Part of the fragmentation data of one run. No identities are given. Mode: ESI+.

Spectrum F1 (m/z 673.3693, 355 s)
66.0461 10
95.8855 10
107.0848 12
147.0792 16
156.1011 40
176.1062 379
177.0540 15
177.1129 27
192.1004 10
206.1167 69
212.1517 10
227.0427 9
234.1115 48
235.1694 9
282.7525 10
389.1388 10
509.2718 10
585.3502 342
586.3511 16
592.1364 10
655.8104 10
673.3667 999

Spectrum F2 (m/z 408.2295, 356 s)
206.4823 46
408.2279 999

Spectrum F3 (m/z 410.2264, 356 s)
154.0858 12
164.1065 11
208.1327 7
236.1640 6
310.1738 6
372.2515 9
373.2559 5
410.2264 999

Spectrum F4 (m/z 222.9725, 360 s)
95.0599 23
96.0676 218
217.0643 7
222.9719 999

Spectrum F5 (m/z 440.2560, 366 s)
113.1440 139
177.9335 120
182.8711 122
197.9806 118
280.0528 120
408.2283 999

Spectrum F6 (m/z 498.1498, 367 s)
218.1898 39
229.1817 95
242.1894 26
270.2207 45
271.2285 999
272.2327 132
303.2183 125
328.1900 24
329.1975 75
342.2054 31
371.2442 72
498.1455 38

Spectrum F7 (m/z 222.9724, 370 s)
95.0599 21
96.0677 212
163.1112 6
165.0903 8
177.1269 6
203.0488 5
205.1216 8
217.0644 11
222.9720 999

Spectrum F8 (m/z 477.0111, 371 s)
137.0861 128
143.0333 592
161.0441 461
162.9956 107
168.9222 107
205.0518 153
223.0632 999
265.0738 152
297.1052 103
445.9062 113

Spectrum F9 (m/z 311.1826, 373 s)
173.0949 5
177.0897 6
195.1165 6
203.1535 6
209.1161 7
223.1477 6
233.1159 6
237.1083 12
251.1080 8
251.1422 6
265.1224 9
265.1608 11
266.0741 5
269.1153 7
269.1530 9
279.1191 11
283.1307 12
283.1689 13
293.1514 9
311.1817 999

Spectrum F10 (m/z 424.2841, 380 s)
354.2418 38
392.2155 999
406.2742 25
424.2852 651

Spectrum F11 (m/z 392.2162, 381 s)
354.2418 13
355.2451 14
392.2159 999

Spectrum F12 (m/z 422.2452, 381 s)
354.2416 42
390.2182 999
391.2215 300
422.2405 135

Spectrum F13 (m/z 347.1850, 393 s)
171.1160 36
203.1065 39
205.0859 48
217.1217 35
227.1053 35
227.1417 35
241.1222 45
241.1582 43
255.1366 45
255.1733 54
269.1154 40
269.1523 56
273.1844 59
283.1672 113
287.1248 44
287.1630 72
301.1418 62
301.1772 141
311.1622 60
329.1363 56
329.1722 220
347.1815 999

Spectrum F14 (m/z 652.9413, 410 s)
69.0694 29
86.0959 47
149.9948 80
168.0052 346
180.0051 55
218.0570 47
236.0676 934
245.9527 85
372.8568 999
389.8833 185

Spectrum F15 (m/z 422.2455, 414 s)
354.2415 23
355.2444 30
390.2182 608
391.2214 999
422.2426 153

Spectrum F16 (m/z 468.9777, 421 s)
156.1016 7
169.0126 53
174.0669 117
175.0747 47
186.0153 17
193.1583 9
300.9705 10
306.2418 6
324.0620 7
326.9503 12
327.0486 5
342.0715 12
468.9762 999

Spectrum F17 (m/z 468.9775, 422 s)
169.0126 55
174.0670 110
175.0747 48
186.0154 20
300.9711 11
324.0615 6
326.9496 11
327.0503 5
342.0720 13
468.9763 999

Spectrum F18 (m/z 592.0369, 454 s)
96.0804 47
110.0959 29
210.1031 21
222.1482 22
240.1141 40
258.1247 242
260.1214 40
336.1340 23
336.1668 24
354.1379 58
356.1350 27
372.1479 999
373.1512 49
374.1451 377
411.9809 34
429.9919 36
452.0739 29
454.0710 68
574.0248 54
592.0348 386

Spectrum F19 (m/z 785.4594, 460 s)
75.8879 35
99.9729 39
176.1443 37
196.9950 38
251.2127 34
306.3653 38
315.3777 35
319.8415 33
415.2374 36
466.6529 34
522.8128 37
529.0098 40
653.4762 36
721.2119 34
725.4360 151
767.4352 61
778.4757 37
785.4553 999

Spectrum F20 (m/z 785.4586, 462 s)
99.9165 19
120.1293 19
153.1491 19
193.2133 20
222.1133 22
235.2731 19
236.1488 35
254.1831 20
265.8109 19
367.1879 27
511.3423 37
524.3600 21
529.3521 41
671.3938 34
689.4104 126
707.4248 267
708.4238 28
725.4336 885
726.4423 75
767.4473 138
768.4437 29
785.4554 999

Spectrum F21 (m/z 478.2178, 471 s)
112.1114 999
238.2156 87
332.2935 46
350.3038 519
478.2131 150

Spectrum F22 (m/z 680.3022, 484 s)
156.1014 267
195.1366 51
196.1319 63
208.1682 152
235.1694 41
236.1638 46
248.2001 42
280.1887 40
282.2053 792
310.2002 263
322.2364 309
438.1117 543
442.3309 105
450.1484 40
460.3414 199
478.3504 230
516.3653 572
534.3766 999
552.3871 855
644.2723 80
662.2809 61
680.2980 242

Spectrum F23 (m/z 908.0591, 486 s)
144.1013 26
236.1484 265
290.1587 35
348.1986 22
362.2165 24
506.3088 248
508.3237 21
524.3196 999
526.3355 36
652.2315 65

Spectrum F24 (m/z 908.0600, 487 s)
144.1013 31
184.0722 24
236.1485 275
290.1590 41
362.2161 36
506.3092 240
508.3255 22
524.3197 999
526.3343 42
652.2329 69

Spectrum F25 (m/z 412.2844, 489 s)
93.0695 222
96.0803 800
108.0805 158
112.0751 999
119.0851 247
121.1005 206
133.1005 174
136.0751 206
145.1009 160
147.1162 232
152.0700 224
159.1163 219
161.1321 174
188.1064 203
189.1628 153
192.1014 157
204.1012 546
269.1890 423
283.2046 238
377.2694 298
394.2734 499
412.2867 673

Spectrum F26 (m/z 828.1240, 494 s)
346.1847 77
347.1916 22
373.2072 21
386.2156 83
412.2321 21
466.2786 55
536.3198 999
537.3230 176
538.3351 347
539.3377 56
572.2966 48
664.2316 40
700.2083 27

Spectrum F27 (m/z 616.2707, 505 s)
55.9569 25
59.9071 25
110.0960 26
117.0910 28
136.9280 23
144.1019 72
156.1900 23
175.8661 30
236.1484 776
311.9537 25
428.1576 23
452.3334 70
460.6779 25
468.7004 27
470.3459 781
482.0677 28
488.3564 999
500.3688 26
505.8876 25
551.3359 29
616.2684 108

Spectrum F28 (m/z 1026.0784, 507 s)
104.1066 23
132.1014 107
190.1068 49
192.1220 44
248.1488 35
320.1698 42
360.1998 47
400.2307 21
439.2535 22
440.2628 150
482.2715 76
536.3193 51
606.3612 999
608.3771 383
642.3369 55
734.2737 60
736.2828 35
770.2514 40

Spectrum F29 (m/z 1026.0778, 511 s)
132.1012 32
190.1061 62
320.1686 47
360.1998 57
361.2061 25
374.2156 49
400.2314 32
402.2098 34
404.2257 53
440.2614 51
456.2575 25
482.2719 50
536.3188 133
606.3602 999
606.4819 33
607.3643 73
608.3757 436
609.3822 24
642.3373 65
734.2705 74
736.2848 31
770.2508 46

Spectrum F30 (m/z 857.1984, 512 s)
347.0930 71
363.0857 35
365.1024 31
421.1275 21
473.2456 22
519.1656 44
531.2531 287
533.2678 55
559.1948 22
565.3530 128
567.3608 27
693.3058 999
695.3213 225

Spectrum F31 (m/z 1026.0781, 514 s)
104.1065 32
132.1011 72
184.0723 46
190.1069 57
248.1480 31
320.1695 66
360.1994 45
361.2096 30
364.1941 26
374.2172 31
400.2317 86
404.2236 36
440.2599 42
442.2415 24
536.3192 128
606.3609 999
608.3776 599
642.3367 95
734.2759 66
736.2748 46
770.2397 28

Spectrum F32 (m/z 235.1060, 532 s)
111.0532 220
151.0385 552
152.0418 29
235.1055 999

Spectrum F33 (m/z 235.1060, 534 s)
111.0531 178
151.0385 466
152.0418 12
235.1054 999

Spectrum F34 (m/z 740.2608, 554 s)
104.1064 26
132.1015 82
190.1072 24
192.1227 40
248.1489 23
320.1694 23
400.2321 48
440.2617 37
480.2942 33
574.3721 999
574.4491 28
574.4849 28
575.3749 111
576.3834 476
577.3887 38
578.3942 67
612.3475 52
740.2602 35

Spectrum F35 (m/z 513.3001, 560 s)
139.0148 237
177.0314 34
201.0341 39
213.0517 91
214.2169 34
313.2726 999
433.2688 42

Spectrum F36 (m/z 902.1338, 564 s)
132.1013 142
190.1067 83
248.1483 42
264.1425 39
320.1691 75
360.2002 53
400.2313 112
440.2621 37
494.3095 70
572.3559 999
573.3597 397
574.3701 945
575.3741 331
576.3815 178
577.3854 34
608.3326 47
610.3362 91
612.3455 45
736.2452 54
738.2480 105
739.2575 33
740.2579 43

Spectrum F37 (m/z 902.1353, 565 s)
132.1013 107
190.1066 97
248.1486 41
264.1433 40
320.1689 89
360.2010 45
387.2237 35
400.2311 95
440.2621 44
494.3090 81
572.3561 982
573.3598 384
574.3703 999
575.3745 360
576.3817 195
577.3862 42
608.3318 50
610.3383 84
612.3475 45
736.2440 51
738.2475 107
740.2568 40

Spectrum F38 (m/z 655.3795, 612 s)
89.0599 22
184.0739 19
323.0865 39
367.1114 60
411.1406 39
455.1638 438
513.3745 124
549.3122 30
557.4023 38
575.4109 935
576.4103 22
637.3683 91
655.3772 999

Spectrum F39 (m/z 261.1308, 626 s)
243.2100 9
261.1299 999

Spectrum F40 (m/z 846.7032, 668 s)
60.0390 63
81.9347 71
99.1159 64
107.0369 72
156.0538 103
203.9986 69
258.8802 67
274.9902 71
283.2623 999
309.2774 959
354.7641 67
393.4593 71
409.0576 77
419.3415 62
419.3896 68
465.9987 64
511.1696 73
538.2496 96
674.7415 94
726.5367 71
760.0891 97
842.0056 77

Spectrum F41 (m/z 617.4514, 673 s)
355.2800 177
435.2459 999
436.2495 56
617.4486 204

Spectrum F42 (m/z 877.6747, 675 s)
877.6698 999
877.8822 34

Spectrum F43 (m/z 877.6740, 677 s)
877.6694 999
877.8129 43
877.8821 40

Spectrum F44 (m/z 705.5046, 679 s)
323.0851 486
324.0894 40
381.2973 42
443.3324 688
444.3358 139
448.3049 23
456.3649 21
474.3797 23
505.2882 34
523.2982 999
524.3016 227
705.4960 543

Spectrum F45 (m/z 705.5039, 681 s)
323.0851 493
324.0885 47
381.2964 43
443.3325 687
444.3358 180
448.3036 22
456.3664 25
474.3784 27
505.2910 28
523.2982 999
524.3015 250
705.4955 529

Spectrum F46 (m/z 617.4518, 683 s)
355.2805 176
435.2464 999
617.4499 213

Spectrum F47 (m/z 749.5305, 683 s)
104.1051 71
132.0999 31
311.2918 27
323.0858 43
367.1112 656
385.1766 197
386.1806 175
387.1762 198
425.3223 61
469.3476 22
487.3584 999
488.3614 95
549.3120 60
567.3240 629
568.3276 42
749.5275 653

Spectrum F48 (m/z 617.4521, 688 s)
355.2799 167
435.2460 999
617.4493 227

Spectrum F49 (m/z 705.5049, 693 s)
323.0851 431
324.0876 23
381.2938 40
443.3323 708
444.3348 90
505.2896 32
523.2980 999
524.3020 133
705.4974 559

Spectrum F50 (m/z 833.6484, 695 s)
73.9033 5
207.8260 5
207.9563 5
471.2343 102
472.2370 107
527.6653 5
551.3799 10
555.2161 11
559.4561 7
666.5112 5
833.6439 999

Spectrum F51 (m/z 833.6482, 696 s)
471.2354 24
472.2370 22
473.2398 6
555.2155 10
556.2212 7
833.6442 999

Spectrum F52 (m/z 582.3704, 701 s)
71.0841 31
231.0601 25
327.0762 93
397.1547 351
467.2325 860
502.3777 47
537.3104 999
539.3186 23

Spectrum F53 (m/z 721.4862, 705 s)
79.9508 48
104.1063 77
121.9222 56
129.8309 54
190.0369 57
196.0204 50
197.2220 48
283.2241 78
285.2423 158
305.7932 49
311.2562 88
323.0844 90
360.4309 52
385.2894 81
397.2707 261
420.0708 77
467.2599 857
469.2755 999
475.3159 53
493.2757 425
495.2922 327
530.4313 48

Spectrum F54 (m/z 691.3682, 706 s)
86.0636 7
151.1712 7
198.0367 9
244.2835 8
323.0852 45
385.2896 15
429.3162 45
443.3316 33
509.2807 53
523.2947 15
550.4868 21
571.4119 33
691.3650 999

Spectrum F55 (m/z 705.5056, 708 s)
323.0855 439
381.2967 55
425.3226 22
443.3329 725
444.3373 46
505.2864 28
523.2989 999
524.3027 83
705.5020 625

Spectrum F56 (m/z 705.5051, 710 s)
311.2918 23
323.0856 479
381.2972 44
443.3329 739
444.3362 50
505.2847 26
523.2989 999
524.3037 57
705.5034 604

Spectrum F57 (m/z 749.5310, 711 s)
104.1064 41
221.0500 20
311.2938 42
323.0848 69
367.1115 656
385.1770 96
386.1800 75
387.1752 84
425.3232 60
487.3586 999
549.3123 65
567.3241 606
749.5295 658

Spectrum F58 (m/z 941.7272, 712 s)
69.9639 24
90.8675 20
99.9309 20
101.1396 19
141.0865 24
260.2249 21
336.2465 22
395.8820 22
601.1580 21
657.4522 311
658.4405 45
747.5930 23
901.5873 38
941.7232 999

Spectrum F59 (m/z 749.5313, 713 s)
104.1062 47
279.0616 23
311.2932 47
323.0853 61
367.1111 637
385.1775 38
386.1821 27
387.1789 30
425.3215 62
469.3482 23
487.3584 999
488.3592 22
549.3109 64
567.3242 560
749.5294 644

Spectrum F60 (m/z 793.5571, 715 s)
134.0885 24
181.8043 21
185.0260 21
297.0937 21
306.8361 24
311.2947 54
323.0850 81
367.1120 163
411.1376 450
429.3192 25
441.0632 25
464.4915 25
469.3470 79
487.3603 82
531.3842 999
593.3390 70
611.3500 323
618.0179 25
715.2540 21
773.4438 21
777.1388 22
793.5539 636

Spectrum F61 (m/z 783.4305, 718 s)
270.9845 108
273.1787 91
288.9950 23
309.2773 191
329.0255 49
555.2178 999
556.2215 233
783.4246 432

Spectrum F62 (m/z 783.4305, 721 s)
270.9849 123
273.1785 98
274.1814 23
288.9942 29
309.2775 115
329.0260 48
453.2753 21
555.2184 999
556.2220 383
557.2128 25
783.4257 404

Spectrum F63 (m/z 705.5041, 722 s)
323.0856 433
324.0881 27
381.2958 39
443.3330 697
444.3365 76
505.2871 21
523.2987 999
523.3970 30
524.3019 117

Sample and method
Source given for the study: environmental samples
Instrument: LTQ Orbitrap Elite
Study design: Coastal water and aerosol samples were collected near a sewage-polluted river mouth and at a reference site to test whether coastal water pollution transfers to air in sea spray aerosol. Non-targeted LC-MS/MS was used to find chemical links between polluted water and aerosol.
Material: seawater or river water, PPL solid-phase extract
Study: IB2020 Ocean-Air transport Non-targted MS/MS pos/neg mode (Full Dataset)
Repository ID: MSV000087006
